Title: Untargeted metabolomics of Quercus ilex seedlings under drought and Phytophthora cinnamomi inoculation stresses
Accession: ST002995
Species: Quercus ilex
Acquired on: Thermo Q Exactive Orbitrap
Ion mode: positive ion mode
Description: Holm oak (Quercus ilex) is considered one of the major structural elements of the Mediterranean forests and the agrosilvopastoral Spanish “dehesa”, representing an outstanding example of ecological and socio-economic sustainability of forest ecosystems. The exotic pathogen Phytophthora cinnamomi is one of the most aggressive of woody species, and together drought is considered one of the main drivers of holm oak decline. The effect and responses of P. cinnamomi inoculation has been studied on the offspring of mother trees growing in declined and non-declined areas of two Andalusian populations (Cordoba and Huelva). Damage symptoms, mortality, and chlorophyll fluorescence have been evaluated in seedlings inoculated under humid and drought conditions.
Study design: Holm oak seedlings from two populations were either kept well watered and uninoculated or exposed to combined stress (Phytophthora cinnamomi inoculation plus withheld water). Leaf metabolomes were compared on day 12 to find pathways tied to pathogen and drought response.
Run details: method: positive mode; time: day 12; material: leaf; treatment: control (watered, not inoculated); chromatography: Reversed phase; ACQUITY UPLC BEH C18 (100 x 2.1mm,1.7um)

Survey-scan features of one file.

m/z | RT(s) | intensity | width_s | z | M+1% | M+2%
350.1441 | 156 | 1.1e6 | 10 | 1 | 14 | -
119.0188 | 156 | 1.1e6 | 178 | - | - | -
342.1156 | 157 | 3.4e6 | 13 | 1 | 15 | -
365.1914 | 157 | 1.6e6 | 12 | 1 | 17 | -
440.1335 | 158 | 1.6e6 | 6 | 1 | 25 | -
156.0653 | 158 | 1.5e6 | 7 | - | - | -
303.0861 | 159 | 7.7e6 | 7 | 1 | 16 | -
347.1309 | 159 | 2.1e6 | 9 | 1 | 11 | -
281.1065 | 161 | 4.4e6 | 6 | 1 | 12 | 5
157.0833 | 161 | 2.7e6 | 6 | 1 | 6 | -
141.0544 | 161 | 1.8e6 | 8 | 1 | 8 | -
242.0995 | 162 | 1.1e6 | 7 | - | - | -
404.1546 | 163 | 4.8e6 | 9 | 1 | 20 | -
817.1088 | 163 | 2.5e6 | 6 | 1 | 39 | 12
802.1092 | 163 | 1.4e6 | 7 | 1 | 25 | -
200.0915 | 163 | 1.4e6 | 8 | - | - | -
471.0189 | 166 | 2.9e6 | 9 | 1 | 23 | 6
339.1548 | 166 | 1.3e6 | 8 | 1 | 20 | -
453.1386 | 167 | 2.2e6 | 6 | 1 | 24 | -
421.1675 | 167 | 2.1e6 | 6 | 1 | 18 | -
301.0915 | 167 | 1.3e6 | 12 | 1 | 15 | -
437.1074 | 168 | 4.1e6 | 7 | 1 | 19 | 3
177.0656 | 168 | 2.2e6 | 6 | 1 | 10 | -
155.0701 | 168 | 1.2e6 | 7 | - | - | -
443.1590 | 168 | 2.9e6 | 4 | 1 | 23 | -
303.1048 | 168 | 2.3e6 | 7 | 1 | 12 | -
407.1519 | 168 | 1.3e6 | 9 | 1 | 18 | -
482.1288 | 171 | 6.6e6 | 8 | 1 | 25 | -
313.0551 | 171 | 6.6e6 | 8 | 1 | 14 | -
487.0841 | 171 | 3.3e6 | 8 | 1 | 22 | 4
465.1023 | 171 | 2.6e6 | 8 | 1 | 23 | -
421.0760 | 171 | 2.2e6 | 5 | 1 | 20 | -
753.1655 | 171 | 2.0e6 | 5 | 1 | 41 | 12
447.0916 | 171 | 1.8e6 | 9 | 1 | 24 | -
770.1920 | 171 | 1.5e6 | 6 | 1 | 36 | -
217.1043 | 172 | 1.5e6 | 7 | - | - | -
169.0493 | 173 | 3.7e6 | 7 | 1 | 8 | -
127.0752 | 173 | 3.0e6 | 3 | 1 | 9 | -
635.0873 | 173 | 1.8e6 | 8 | 1 | 33 | -
145.0858 | 173 | 7.2e6 | 5 | 1 | 8 | -
167.0676 | 173 | 4.0e6 | 5 | 1 | 7 | -
344.0973 | 173 | 3.7e6 | 5 | 1 | 17 | -
374.1441 | 173 | 2.6e6 | 6 | 1 | 18 | -
230.1384 | 174 | 1.4e6 | 8 | - | - | -
213.0755 | 175 | 2.6e6 | 5 | 1 | 12 | -
256.1540 | 175 | 1.1e6 | 5 | - | - | -
235.0574 | 175 | 1.1e6 | 5 | - | - | -
228.1228 | 176 | 1.1e6 | 9 | 1 | 11 | -
190.0860 | 177 | 1.3e6 | 6 | - | - | -
317.0864 | 177 | 1.3e6 | 7 | 1 | 13 | -
469.1335 | 177 | 1.2e6 | 8 | 1 | 24 | -
298.1494 | 178 | 1.5e6 | 5 | 1 | 13 | -
303.1048 | 178 | 2.8e6 | 5 | 1 | 12 | -
883.2070 | 178 | 2.3e6 | 10 | 1 | 48 | 16
305.0653 | 178 | 1.4e6 | 11 | 1 | 16 | -
150.9686 | 179 | 1.2e6 | 215 | - | - | -
185.0780 | 179 | 1.1e6 | 6 | - | - | -
368.0973 | 180 | 9.2e6 | 6 | 1 | 17 | 2
157.0833 | 180 | 6.7e6 | 5 | 1 | 8 | -
595.1440 | 180 | 3.6e6 | 8 | 1 | 32 | 8
312.1299 | 180 | 1.1e6 | 6 | - | - | -
332.1336 | 182 | 4.0e6 | 4 | 1 | 15 | -
440.1334 | 182 | 2.9e6 | 4 | 1 | 25 | -
102.1276 | 182 | 2.2e6 | 6 | - | - | -
409.1460 | 182 | 2.2e6 | 5 | 1 | 15 | -
377.1413 | 182 | 1.5e6 | 7 | 1 | 15 | -
337.0890 | 182 | 1.3e6 | 4 | - | - | -
360.1648 | 182 | 1.2e6 | 4 | - | - | -
384.1145 | 183 | 3.2e6 | 4 | 1 | 12 | -
591.1490 | 183 | 3.7e6 | 7 | 1 | 30 | 6
427.1018 | 183 | 3.6e6 | 7 | 1 | 26 | -
421.1124 | 183 | 2.8e6 | 9 | 1 | 23 | -
465.1576 | 183 | 2.5e6 | 5 | 1 | 16 | -
601.1309 | 184 | 5.0e6 | 7 | 1 | 32 | 8
139.0388 | 184 | 4.4e6 | 7 | - | - | -
151.0388 | 184 | 2.3e6 | 7 | 1 | 9 | -
129.1020 | 184 | 1.3e6 | 5 | - | - | -
261.0755 | 184 | 1.1e6 | 7 | 1 | 16 | -
577.1334 | 185 | 2.9e6 | 7 | 1 | 50 | -
127.1115 | 185 | 1.8e6 | 5 | - | - | -
271.0597 | 185 | 1.5e6 | 7 | 1 | 22 | -
452.1180 | 185 | 1.5e6 | 5 | 1 | 23 | -
185.1143 | 185 | 1.1e6 | 3 | - | - | -
123.0437 | 185 | 1.1e6 | 6 | - | - | -
330.1179 | 186 | 5.5e6 | 4 | 1 | 15 | -
347.1308 | 186 | 2.5e6 | 5 | 1 | 14 | 8
167.0701 | 186 | 1.9e6 | 6 | - | - | -
369.1151 | 186 | 1.1e6 | 5 | - | - | -
209.0892 | 186 | 1.1e6 | 5 | - | - | -
229.1067 | 187 | 1.5e6 | 7 | 1 | 14 | -
867.2118 | 188 | 4.9e6 | 7 | 1 | 47 | 17
465.1021 | 188 | 4.6e6 | 6 | 1 | 23 | -
249.1229 | 188 | 2.5e6 | 5 | 1 | 13 | -
783.2386 | 188 | 2.5e6 | 3 | 1 | 46 | -
132.9581 | 188 | 2.1e6 | 168 | - | - | -
639.1812 | 188 | 1.9e6 | 3 | - | - | -
283.0444 | 188 | 1.3e6 | 6 | - | - | -
159.0914 | 188 | 7.6e6 | 4 | 1 | 9 | -
118.0649 | 188 | 5.7e6 | 4 | 1 | 10 | -
132.0805 | 188 | 5.5e6 | 4 | 1 | 10 | -
